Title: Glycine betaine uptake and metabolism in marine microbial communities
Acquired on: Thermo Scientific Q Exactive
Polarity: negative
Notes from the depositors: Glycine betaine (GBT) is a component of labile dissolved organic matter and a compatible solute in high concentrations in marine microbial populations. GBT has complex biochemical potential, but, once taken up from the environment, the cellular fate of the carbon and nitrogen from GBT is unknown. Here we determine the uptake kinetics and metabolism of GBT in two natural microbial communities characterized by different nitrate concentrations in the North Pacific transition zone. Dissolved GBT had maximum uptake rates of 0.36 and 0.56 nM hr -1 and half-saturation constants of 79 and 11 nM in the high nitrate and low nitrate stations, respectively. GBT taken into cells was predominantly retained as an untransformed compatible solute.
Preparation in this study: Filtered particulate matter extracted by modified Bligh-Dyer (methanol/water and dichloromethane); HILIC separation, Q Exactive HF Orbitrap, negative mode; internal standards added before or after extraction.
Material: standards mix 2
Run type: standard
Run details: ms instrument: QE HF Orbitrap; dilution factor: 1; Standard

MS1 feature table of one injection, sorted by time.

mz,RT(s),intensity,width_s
215.0740,491,1.8e5,78
314.0862,493,2.0e5,20
65.0134,494,1.5e5,7
142.0501,494,3.6e5,21
99.9247,494,1.0e5,6
114.9352,495,5.0e5,17
122.9665,495,1.2e5,20
143.0704,495,9.7e4,19
61.0172,496,6.5e5,7
61.9912,496,1.4e5,10
355.1001,496,9.9e4,7
194.9055,496,9.7e4,9
60.9738,497,1.9e5,8
81.0446,498,2.0e5,47
76.9902,498,1.5e5,11
105.9348,499,2.7e5,42
180.9575,499,2.6e5,14
202.0719,499,2.1e5,30
162.9593,499,1.3e5,22
101.0317,500,6.3e5,9
61.0170,500,6.1e5,13
289.0934,500,5.6e5,12
156.9423,500,2.1e5,33
95.0240,500,1.4e5,21
210.0591,500,1.3e5,9
145.0510,501,6.7e5,5
91.0291,501,5.5e5,8
136.0506,501,3.9e5,5
82.0287,501,3.8e5,10
68.0130,501,3.0e5,17
86.0236,501,2.9e5,21
150.0664,501,2.6e5,5
123.0554,501,2.4e5,17
124.0507,501,2.2e5,11
122.0349,501,2.2e5,8
133.0510,501,2.1e5,9
129.0912,501,1.8e5,15
74.0235,501,1.2e5,7
120.0557,502,4.1e5,4
157.0512,502,3.9e5,4
121.0509,502,3.4e5,6
148.0508,502,3.0e5,7
105.0447,502,2.8e5,4
130.0401,502,2.7e5,10
186.0781,502,2.6e5,9
171.0668,502,2.6e5,19
134.0351,502,2.6e5,8
118.0400,502,2.3e5,11
60.9792,502,1.8e5,14
76.9688,502,1.3e5,9
60.9665,503,3.9e5,18
61.0270,503,3.4e5,16
246.9300,503,2.0e5,23
107.9331,503,1.1e5,11
114.9352,504,4.6e5,13
63.9995,505,1.6e5,10
304.0532,506,1.9e5,12
284.2679,507,1.2e5,8
187.0971,508,2.1e5,83
76.9902,508,1.5e5,12
60.9790,509,3.7e5,34
228.0177,509,1.8e5,17
119.0340,509,1.1e5,9
213.0729,510,1.7e5,31
264.0605,511,2.8e5,12
125.8990,511,1.1e5,11
61.0270,512,3.4e5,16
61.0045,512,2.6e5,22
60.9737,513,2.3e5,4
79.9561,514,1.6e5,8
282.0586,515,1.8e5,16
99.9247,516,4.3e5,8
110.0349,516,2.8e5,18
199.1700,516,2.4e5,4
249.9703,516,2.2e5,9
111.0189,516,1.7e5,7
102.0550,516,1.1e5,10
194.9816,517,1.4e5,13
118.0401,518,1.8e5,14
156.0008,518,1.5e5,16
176.9833,519,1.6e5,16
138.0189,519,1.5e5,14
60.7634,519,1.2e5,5
185.0450,520,1.3e5,26
100.0393,521,3.5e5,36
157.0054,521,2.1e5,18
96.0080,521,1.8e5,42
76.9688,521,1.1e5,13
61.0359,522,2.7e5,51
130.0400,522,2.4e5,10
172.0234,522,1.6e5,14
107.0240,522,9.1e4,10
132.0558,523,5.9e5,14
82.0399,523,2.2e5,16
284.2680,524,1.4e5,30
65.0134,525,4.4e5,12
134.0351,525,3.1e5,12
105.0447,525,3.0e5,11
136.0507,525,2.5e5,14
111.0553,525,2.3e5,12
107.0433,525,1.9e5,15
151.0253,525,1.6e5,9
133.0147,525,1.5e5,13
186.0781,525,1.5e5,14
99.0189,525,1.3e5,7
157.0511,526,1.8e5,16
184.0068,526,1.0e5,9
114.9352,527,4.0e5,21
99.9247,528,1.2e5,8
128.0343,528,1.2e5,18
246.9300,528,9.3e4,9
61.0169,529,6.2e5,19
60.9665,530,4.4e5,4
81.0446,530,2.2e5,27
228.0166,530,1.2e5,10
75.9935,530,1.2e5,11
60.9671,530,4.7e5,9
80.9157,530,1.1e5,13
346.8728,531,1.0e5,11
268.1042,532,3.6e5,11
258.0567,532,2.6e5,12
100.0030,532,1.1e5,9
206.1031,533,2.2e5,13
164.0346,533,2.2e5,7
134.8938,533,1.5e5,18
214.0806,534,1.3e5,46
137.0235,534,1.3e5,10
256.0595,535,5.5e5,15
123.9011,535,4.1e5,27
130.0401,535,2.3e5,8
61.0048,537,2.3e5,11
60.9734,537,1.8e5,14
172.0068,537,1.3e5,14
159.0668,538,2.5e5,5
150.0664,538,2.4e5,24
157.0511,538,2.4e5,5
147.0668,538,2.4e5,13
299.0358,538,1.8e5,9
125.8990,538,1.4e5,38
145.0511,539,5.1e5,4
65.0134,539,3.7e5,4
148.0508,539,2.9e5,8
136.0507,539,2.7e5,29
131.0354,539,2.5e5,5
122.0347,539,2.1e5,5
79.9561,539,2.1e5,17
129.0547,539,1.7e5,39
186.0779,539,1.7e5,4
111.0554,539,1.7e5,4
122.9666,539,9.6e4,7
76.9688,540,1.3e5,13
139.0218,540,1.2e5,5
114.9352,545,3.7e5,15
129.0912,545,1.7e5,63
283.0789,546,4.6e5,41
82.0399,546,3.5e5,5
138.0664,546,1.9e5,7
114.0186,546,1.7e5,34
293.1764,546,1.4e5,46
150.0414,546,1.1e5,5
145.0510,547,6.5e5,4
131.0354,547,5.1e5,5
121.0509,547,5.0e5,5
118.0400,547,4.8e5,5
120.0557,547,4.3e5,6
130.0401,547,4.0e5,10
105.0447,547,3.3e5,21
159.0668,547,2.2e5,7
173.0822,547,1.2e5,13
111.0189,547,1.0e5,13
282.0449,547,9.5e4,4
199.1700,548,1.6e5,24
216.0725,549,1.9e5,9
96.0080,549,1.6e5,16
228.0143,550,1.6e5,4
60.9474,550,3.1e5,257
61.0359,550,2.9e5,59
111.0553,550,1.4e5,7
128.0344,550,8.3e4,10
60.9667,551,5.2e5,5
63.9995,551,1.8e5,16
210.0592,551,1.2e5,10
172.0068,553,1.4e5,41
114.9352,554,3.7e5,12
188.9388,554,1.1e5,9
61.0020,557,5.5e5,10
60.9785,557,2.5e5,50
162.9594,557,1.3e5,13
238.9487,557,1.2e5,9
61.0099,558,2.5e5,37
289.0933,559,4.1e5,12
68.0130,560,3.2e5,10
122.9676,561,3.9e5,6
99.9248,561,2.7e5,11
61.9983,561,2.2e5,26
249.9704,561,1.6e5,20
150.0665,561,2.5e5,21
124.0506,562,1.7e5,14
65.0134,563,3.4e5,8
171.0668,563,3.3e5,6
